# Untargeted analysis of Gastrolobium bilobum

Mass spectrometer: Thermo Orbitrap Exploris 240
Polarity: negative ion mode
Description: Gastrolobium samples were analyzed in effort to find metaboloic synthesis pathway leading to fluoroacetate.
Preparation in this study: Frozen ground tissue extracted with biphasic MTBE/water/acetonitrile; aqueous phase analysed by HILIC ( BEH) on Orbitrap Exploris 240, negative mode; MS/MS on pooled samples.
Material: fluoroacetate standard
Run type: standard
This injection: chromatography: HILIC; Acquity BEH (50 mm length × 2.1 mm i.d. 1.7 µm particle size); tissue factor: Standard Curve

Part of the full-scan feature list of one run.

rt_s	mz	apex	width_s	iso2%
178	184.9504	7.7e4	8	-
178	343.8201	4.0e4	10	-
178	297.8272	3.9e4	7	-
178	203.0738	3.6e4	5	-
178	242.8998	3.0e4	1	-
178	188.8879	2.9e4	1	-
178	224.9087	2.0e5	11	-
178	210.8841	7.1e4	6	-
178	227.0605	6.4e4	2	-
178	275.8797	5.4e4	4	-
178	207.0510	4.0e4	8	-
179	75.0087	1.5e5	32	-
179	231.9552	6.7e4	2	-
179	82.0285	3.6e4	1	-
179	145.9308	2.7e4	1	-
179	204.9565	2.0e5	10	-
179	318.7982	6.5e4	6	-
179	256.9639	4.3e4	4	-
179	210.9836	5.9e4	12	-
179	206.9791	4.2e4	3	-
179	236.7589	3.3e4	3	-
179	338.8602	4.5e4	4	-
179	168.8755	3.9e4	2	-
179	82.9719	2.7e4	1	-
179	229.9975	2.6e5	47	-
179	184.9929	6.8e4	5	-
179	146.0347	6.1e4	1	-
179	218.9651	4.7e4	16	-
179	227.0561	7.0e4	3	-
179	100.9048	5.6e4	2	-
179	234.8322	3.3e4	2	-
179	102.9021	3.1e4	1	-
180	178.9574	4.3e4	12	-
180	554.7521	2.9e4	1	-
180	134.0473	2.9e4	1	-
180	271.1663	3.2e4	3	-
180	195.8945	5.6e4	6	-
180	332.8693	3.1e4	1	-
180	554.7195	2.8e4	2	-
180	87.0087	1.2e5	23	-
180	166.9937	7.4e4	11	-
180	310.8575	2.7e4	1	-
180	199.8869	2.2e5	34	-
180	216.8770	3.9e4	6	-
180	335.8911	3.1e4	3	-
180	476.7760	9.5e4	6	-
180	172.8301	3.4e4	2	-
180	145.9308	2.7e4	1	-
180	387.8421	4.6e4	18	-
180	191.8551	4.4e4	4	-
180	450.8429	4.3e4	2	-
181	182.9802	7.3e4	6	-
181	206.9663	3.3e4	3	-
181	311.1687	3.0e4	1	-
181	68.0016	1.2e5	1	-
181	191.9321	7.3e4	3	-
181	135.0425	4.1e4	1	-
181	296.9815	2.4e5	17	-
181	168.8363	2.9e4	3	-
181	197.8525	2.5e4	1	-
181	68.9959	1.1e5	2	-
181	486.7658	3.7e4	2	-
181	199.0068	3.4e4	6	-
181	164.9286	2.9e4	2	-
181	180.9682	3.8e4	1	-
181	164.9571	2.6e4	2	-
181	187.9417	3.6e4	3	-
181	114.9898	2.8e4	2	-
181	146.9616	2.6e4	1	-
182	126.9051	4.2e4	4	-
182	118.0159	3.7e4	1	-
182	80.0016	3.7e4	3	-
182	259.9190	3.3e4	3	-
182	205.9232	2.7e4	2	-
182	386.8413	2.7e5	28	-
182	172.8304	3.3e4	1	-
182	102.9488	1.1e5	3	-
182	224.8034	6.9e4	7	-
182	100.9050	5.2e4	1	-
182	108.9356	5.0e4	4	-
182	226.8012	4.5e4	10	-
182	175.9595	2.9e4	1	-
182	182.9803	7.1e4	4	-
182	79.0176	3.7e4	2	-
182	194.9887	4.1e4	4	-
182	147.0187	3.4e4	1	-
182	378.8098	2.8e4	4	-
183	210.8977	3.7e4	4	-
183	250.8841	3.2e4	2	-
183	258.9593	2.6e4	1	-
183	100.9048	4.8e4	1	-
183	203.0738	2.9e4	4	-
183	299.9194	2.8e4	1	-
183	68.9959	1.1e5	1	-
183	178.9043	4.8e4	3	-
183	554.7524	2.8e4	2	-
183	100.9048	5.2e4	1	-
183	191.9285	3.4e4	1	-
183	234.8322	3.3e4	3	-
183	342.8245	2.6e4	1	-
183	340.8357	1.0e5	13	-
184	384.8461	4.4e4	11	-
184	236.7591	2.9e4	5	-
184	136.9098	1.4e5	3	-
184	404.8461	1.5e5	22	-
184	117.0205	2.5e4	2	-
184	102.9488	1.1e5	4	-
184	190.9239	3.1e4	1	-
184	196.8943	5.9e4	12	-
184	304.9087	2.8e4	1	-
184	234.8323	3.7e4	1	-
184	102.9568	2.5e4	2	-
185	486.7660	3.3e4	4	-
185	168.8363	2.8e4	4	-
185	318.8912	2.8e4	1	-
185	163.0249	5.3e4	5	-
185	194.9887	3.7e4	1	-
185	349.8670	3.4e4	2	-
185	96.0203	3.3e4	2	-
185	210.8977	3.2e4	4	-
185	411.8804	3.1e4	1	-
185	378.8097	2.6e4	2	-
185	362.8747	2.5e4	1	-
185	134.0347	3.8e4	1	-
185	79.0176	3.8e4	1	-
185	191.9463	3.0e4	2	-
185	68.9959	1.0e5	3	-
185	256.9207	3.4e4	5	-
185	147.0187	2.9e4	3	-
185	232.9445	3.3e4	2	-
185	388.8398	2.6e4	1	-
186	376.8124	8.1e4	13	-
186	68.9959	8.6e4	1	-
186	342.8775	2.4e4	1	-
186	100.9050	4.7e4	3	-
186	121.0394	3.9e4	2	-
186	473.8355	3.2e4	3	-
186	311.1687	2.7e4	1	-
186	102.9021	2.7e4	2	-
186	100.9042	2.6e4	3	-
186	254.9394	2.4e4	2	-
186	436.8797	2.6e4	2	-
186	190.8882	2.5e4	1	-
186	310.8871	2.5e4	1	-
186	190.9239	2.7e4	1	-
186	264.8818	6.5e4	6	-
186	178.9043	3.3e4	1	-
186	362.8750	3.2e4	1	-
186	271.1662	3.1e4	4	-
186	190.8424	2.9e4	1	-
186	406.8471	2.5e4	1	-
187	68.9959	9.4e4	1	-
187	160.0377	4.1e4	1	-
187	410.8121	3.5e4	3	-
187	227.0558	6.0e4	2	-
187	462.8051	4.8e4	6	-
187	400.8570	3.2e4	1	-
187	259.9188	4.3e4	4	-
187	112.9993	3.1e4	6	-
187	191.0196	2.6e4	2	-
187	102.9566	3.7e4	2	-
187	226.8012	3.6e4	2	-
187	353.8488	3.2e4	2	-
188	386.8573	3.2e4	2	-
188	134.0347	2.8e4	1	-
188	514.8210	2.6e4	4	-
188	182.9991	8.1e4	4	-
188	100.9049	3.4e4	1	-
188	184.9843	2.8e4	2	-
188	161.8845	2.6e4	3	-
188	227.0739	2.4e4	1	-
188	408.8232	1.1e5	16	-
188	524.8486	4.1e4	6	-
188	199.0068	2.6e4	2	-
188	378.8098	3.0e4	4	-
188	400.8563	2.8e4	1	-
188	362.8750	3.5e4	7	-
188	192.9284	3.2e4	4	-
188	338.8593	2.4e4	3	-
189	192.9332	2.9e4	1	-
189	378.8451	2.7e4	2	-
189	200.9864	2.7e4	3	-
189	250.8841	4.0e4	2	-
189	342.8773	3.9e4	16	-
189	248.8871	8.6e4	17	-
189	236.7591	2.6e4	1	-
189	470.8380	3.4e4	10	-
189	226.9661	3.2e4	2	-
189	262.9759	3.0e4	4	-
189	310.8578	2.9e4	3	-
189	68.9959	8.6e4	2	-
190	472.8335	1.7e5	19	-
190	100.9050	2.9e4	1	-
190	187.9418	2.6e4	3	-
190	238.9318	3.4e4	1	-
190	203.0738	3.0e4	8	-
190	259.9339	2.4e4	1	-
190	328.8271	2.4e4	1	-
190	256.9206	4.4e4	12	-
190	318.8715	2.7e4	3	-
190	540.8211	6.7e4	14	-
190	164.9281	2.9e4	2	-
190	470.8375	3.0e4	1	-
190	147.0187	2.9e4	2	-
190	199.0067	2.7e4	3	-
191	330.8069	3.5e4	11	-
191	134.0347	3.3e4	3	-
191	82.0285	2.9e4	1	-
191	410.8123	3.6e4	2	-
191	178.9776	3.0e4	1	-
191	100.9051	2.8e4	2	-
191	144.8944	2.8e4	4	-
191	392.8953	2.7e4	2	-
191	68.0016	1.1e5	1	-
191	191.9463	3.0e4	1	-
191	464.8028	2.7e4	1	-
191	145.0394	2.6e4	2	-
192	194.9887	4.1e4	7	-
192	324.9081	3.9e4	9	-
192	170.8333	2.9e4	2	-
192	68.9959	6.9e4	2	-
192	182.9801	5.9e4	2	-
192	88.0040	2.6e4	3	-
192	378.8451	3.6e4	1	-
192	325.1843	3.2e4	3	-
192	187.9419	2.7e4	1	-
192	470.8384	2.7e4	3	-
192	259.9187	3.5e4	7	-
192	530.7922	3.1e4	3	-
192	446.9058	2.9e4	5	-
193	224.9086	3.4e4	3	-
193	398.7948	3.1e4	1	-
193	237.8711	2.8e4	3	-
193	191.9463	3.0e4	1	-
193	184.9843	3.6e4	3	-
193	134.0347	2.7e4	2	-
193	227.0601	4.5e4	1	-
193	524.8484	3.3e4	3	-
193	332.8694	5.9e4	6	-
193	334.8638	2.4e4	2	-
194	182.9992	5.2e4	4	-
194	132.8712	3.0e4	3	-
194	191.0199	2.8e4	1	-
194	227.0549	5.5e4	4	-
194	392.8956	3.4e4	6	-
194	82.0285	2.9e4	2	-
194	514.8210	2.8e4	4	-
194	327.9062	4.0e4	11	-
194	386.8586	4.3e4	15	-
194	144.9919	3.1e4	3	-
194	68.9959	7.8e4	2	-
194	530.8658	4.4e4	7	-
194	401.8521	2.5e4	2	-
195	75.0087	1.3e5	25	-
195	226.9661	4.3e4	3	-
195	254.9264	4.1e4	11	-
195	310.9310	1.0e5	17	-
195	384.8472	2.9e4	2	-
195	118.0159	3.4e4	6	-
195	275.9061	7.9e4	18	-
196	316.8746	1.2e5	15	-
196	378.9183	6.9e4	9	-
196	210.8841	3.1e4	2	-
196	122.0235	2.6e4	3	-
196	207.0510	3.8e4	10	-
196	452.8498	3.4e4	6	-
196	462.8782	1.0e5	15	-
196	100.9045	4.1e4	1	-
196	138.9069	3.3e4	8	-
196	200.9864	2.6e4	3	-
196	159.8693	2.5e4	2	-
196	87.0087	9.9e4	20	-
196	68.9958	8.3e4	2	-
196	203.0745	2.9e4	11	-
196	396.8919	2.7e4	3	-
196	401.9254	2.7e4	1	-
196	144.9918	2.5e4	3	-
196	96.0203	4.0e4	11	-
196	147.0187	3.7e4	4	-
196	199.0069	3.4e4	4	-
197	410.8646	4.2e4	12	-
197	203.0752	2.4e4	5	-
197	232.9445	5.4e4	6	-
197	226.8011	3.8e4	9	-
197	400.8567	3.2e4	9	-
197	184.9843	3.4e4	6	-
197	326.8298	2.6e4	2	-
197	489.8232	2.5e4	2	-
197	230.7663	4.7e4	5	-
197	262.9761	3.2e4	3	-
197	514.8212	2.6e4	4	-
197	121.0394	2.9e4	3	-
198	318.8718	4.5e4	7	-
198	259.9185	3.5e4	2	-
198	164.9571	5.4e4	18	-
198	163.9288	3.3e4	10	-
198	191.9463	4.1e4	3	-
198	322.9140	2.9e4	7	-
198	384.8620	9.9e4	16	-
198	68.9958	7.8e4	1	-
198	178.8153	3.3e4	3	-
199	226.9660	3.0e4	5	-
199	240.9288	2.6e4	3	-
199	82.0285	3.2e4	4	-
199	122.0234	2.6e4	1	-
199	436.8788	5.9e4	8	-
199	174.8649	2.8e4	7	-
199	200.9864	2.5e4	8	-
200	250.8842	3.3e4	4	-
200	100.9052	2.6e4	3	-
200	68.9957	8.3e4	1	-
200	80.0016	4.7e4	12	-
200	332.9220	4.3e4	4	-
200	121.0394	2.6e4	2	-
200	145.0394	2.6e4	1	-
200	182.9991	4.9e4	6	-
201	227.0594	5.0e4	7	-
201	271.1663	2.8e4	5	-
201	84.9907	2.7e4	2	-
201	411.8810	8.2e4	12	-
201	191.9462	3.0e4	3	-
201	153.8999	2.9e4	1	-
201	479.8685	4.1e4	6	-
201	504.8659	3.5e4	3	-
201	199.0068	3.3e4	4	-
201	452.8496	4.0e4	9	-
202	159.8693	2.5e4	2	-
202	158.9786	2.7e4	2	-
202	178.8152	3.1e4	3	-
202	400.9091	2.8e4	2	-
202	384.9355	1.3e5	14	-
202	68.9958	9.1e4	7	-
202	255.9219	3.5e4	1	-
202	249.9640	2.7e4	9	-
203	293.1761	3.1e4	3	-
203	134.0347	2.7e4	7	-
203	224.9992	2.5e4	4	-
203	157.0118	5.0e4	13	-
203	163.9857	2.8e4	4	-
203	119.9470	1.1e5	8	-
203	142.8967	3.0e4	8	-
203	316.9479	2.6e5	17	-
203	82.0285	2.8e4	1	-
203	122.0234	2.6e4	3	-
203	144.9775	3.5e4	4	-
203	203.0737	2.8e4	1	-
203	100.9049	3.3e4	5	-
204	343.8935	7.8e4	16	-
204	218.9638	4.7e4	9	-
204	256.9207	3.0e4	5	-
204	118.0159	2.6e4	3	-
204	332.9220	4.1e4	5	-
204	322.9139	2.7e4	3	-
204	452.9228	6.2e4	8	-
204	401.8522	3.9e4	5	-
204	182.9781	3.7e4	1	-
204	114.9899	3.3e4	3	-
204	194.9242	3.1e4	2	-
204	520.9100	2.7e4	3	-
204	238.9317	1.0e5	13	-
205	155.8742	1.4e5	19	-
205	157.8720	8.9e4	15	-
205	442.8941	3.0e4	10	-
205	324.9081	2.8e4	3	-
205	333.8650	2.5e4	2	-
205	174.0020	6.0e4	14	-
205	240.9288	4.6e4	6	-
205	134.0346	4.6e4	1	-
205	112.9993	3.9e4	21	-
205	121.0394	3.2e4	2	-
205	250.8848	2.6e4	1	-
206	396.8918	3.7e4	10	-
206	57.9757	5.3e4	3	-
206	172.9579	4.6e4	8	-
206	391.8968	3.3e4	9	-
206	227.0585	4.6e4	8	-
206	234.8722	4.0e4	3	-
206	294.9823	2.5e4	3	-
206	316.7394	3.1e4	1	-
206	400.9092	2.7e4	5	-
206	102.9568	1.7e5	16	-
206	181.9472	3.2e4	9	-
206	112.0152	2.8e4	3	-
206	265.8772	2.5e4	3	-
207	120.0316	1.8e5	6	-
207	308.9161	3.2e4	12	-
207	247.9600	1.1e5	19	-
207	113.9890	7.5e4	10	-
207	254.9264	2.9e4	4	-
207	158.8467	2.8e4	10	-
207	374.8329	2.6e4	1	-
207	163.9858	2.6e4	4	-
207	325.9064	2.5e4	2	-
207	374.9066	5.6e4	6	-
207	238.8701	4.7e4	18	-
207	237.8712	4.1e4	8	-
207	227.0613	3.3e4	2	-
207	142.9818	4.3e4	13	-
207	469.9135	4.2e4	3	-
207	216.8772	2.5e4	1	-
